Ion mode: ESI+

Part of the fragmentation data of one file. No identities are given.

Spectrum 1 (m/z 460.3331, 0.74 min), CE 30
less abundant [5-20%]: m/z 135.0804 / 229.1267 / 229.1358 / 415.2116
abundant [above 20% of base peak]: m/z 119.0855 / 177.1275 / 229.1333 / 460.3326

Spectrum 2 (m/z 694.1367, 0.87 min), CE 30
low abundance [below 5%]: m/z 120.0443 / 229.1298 / 373.0392 / 414.0649 / 437.0938 / 463.0748 / 464.0807 / 578.1528 / 632.1355
less abundant [5-20%]: m/z 391.0489
abundant [above 20% of base peak]: m/z 694.1366

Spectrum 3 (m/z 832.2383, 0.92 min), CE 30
low abundance [below 5%]: m/z 229.1255 / 283.0304 / 373.0802 / 415.0365 / 418.9951 / 429.0885 / 503.1072 / 577.1264
less abundant [5-20%]: m/z 91.0573 / 114.0733 / 149.0449 / 167.0554 / 221.0843 / 225.0429 / 239.0949 / 281.0510 / 285.0096 / 344.9763 / 359.0283
abundant [above 20% of base peak]: m/z 299.0616 / 355.0698 / 832.2389

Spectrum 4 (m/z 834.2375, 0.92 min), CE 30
low abundance [below 5%]: m/z 114.0733 / 229.1257 / 229.1298 / 281.0512 / 286.0096 / 287.0065 / 300.0622 / 301.0588 / 344.9762 / 359.0284
less abundant [5-20%]: m/z 91.0573 / 149.0449 / 167.0554 / 221.0844 / 225.0428 / 239.0949 / 285.0097 / 299.0616 / 355.0699 / 356.0704 / 357.0675
abundant [above 20% of base peak]: m/z 834.2383

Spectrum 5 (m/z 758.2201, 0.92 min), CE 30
low abundance [below 5%]: m/z 324.9871
less abundant [5-20%]: m/z 114.0733 / 167.0553 / 221.0842 / 225.0427 / 229.1210 / 229.1298 / 229.1373 / 239.0947 / 281.0509 / 283.0302 / 285.0093 / 344.9762 / 355.0699 / 359.0282 / 415.0360 / 429.0877 / 503.1073
abundant [above 20% of base peak]: m/z 91.0572 / 149.0448 / 299.0615 / 758.2203

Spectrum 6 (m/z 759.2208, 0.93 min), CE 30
less abundant [5-20%]: m/z 149.0451 / 167.0555 / 225.0426 / 300.0628 / 344.9759 / 359.0285
abundant [above 20% of base peak]: m/z 91.0572 / 229.1299 / 299.0602 / 759.2212

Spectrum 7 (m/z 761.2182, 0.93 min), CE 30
low abundance [below 5%]: m/z 221.0841 / 226.0426 / 239.0944 / 281.0504 / 282.0508 / 302.0583 / 346.9731 / 359.0276 / 360.0284 / 505.1043
less abundant [5-20%]: m/z 91.0572 / 149.0447 / 167.0552 / 225.0426 / 229.1257 / 229.1299 / 299.0612 / 300.0613 / 301.0581 / 361.0254 / 506.1046
abundant [above 20% of base peak]: m/z 761.2187

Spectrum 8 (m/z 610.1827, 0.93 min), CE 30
low abundance [below 5%]: m/z 281.0514
less abundant [5-20%]: m/z 73.0468 / 114.0732 / 149.0448 / 167.0553 / 221.0840 / 229.1149 / 239.0950 / 299.0613 / 344.9772 / 418.9953
abundant [above 20% of base peak]: m/z 91.0573 / 229.1329 / 285.0098 / 355.0697 / 610.1835

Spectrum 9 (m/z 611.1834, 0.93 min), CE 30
low abundance [below 5%]: m/z 67.9101 / 221.0844 / 229.1299 / 240.0955 / 374.0818 / 418.9952 / 419.9948
less abundant [5-20%]: m/z 73.0468 / 114.0733 / 149.0448 / 167.0555 / 229.1259 / 229.1347 / 239.0948 / 285.0095 / 286.0098 / 299.0615 / 300.0618 / 355.0699
abundant [above 20% of base peak]: m/z 91.0572 / 356.0703 / 611.1843

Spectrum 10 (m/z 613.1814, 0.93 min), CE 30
low abundance [below 5%]: m/z 167.0554 / 288.0067
less abundant [5-20%]: m/z 73.0468 / 91.0572 / 239.0943 / 285.0092 / 286.0094 / 287.0074 / 355.0693 / 356.0710 / 357.0675 / 358.0672
abundant [above 20% of base peak]: m/z 229.1214 / 229.1379 / 613.1816

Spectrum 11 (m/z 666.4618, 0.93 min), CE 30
low abundance [below 5%]: m/z 74.0522 / 229.1299 / 229.1335 / 327.0780 / 330.0866 / 383.1407 / 386.1495
less abundant [5-20%]: m/z 328.0813 / 329.0840 / 384.1440 / 385.1468 / 440.2063 / 441.2094 / 442.2122 / 496.2690 / 553.3348 / 554.3375 / 609.3973 / 610.4000
abundant [above 20% of base peak]: m/z 497.2719 / 498.2749 / 666.4627

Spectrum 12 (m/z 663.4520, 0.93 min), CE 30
less abundant [5-20%]: m/z 251.0467
abundant [above 20% of base peak]: m/z 327.0779 / 383.1405 / 439.2029 / 495.2654 / 551.3281 / 607.3904 / 663.4528
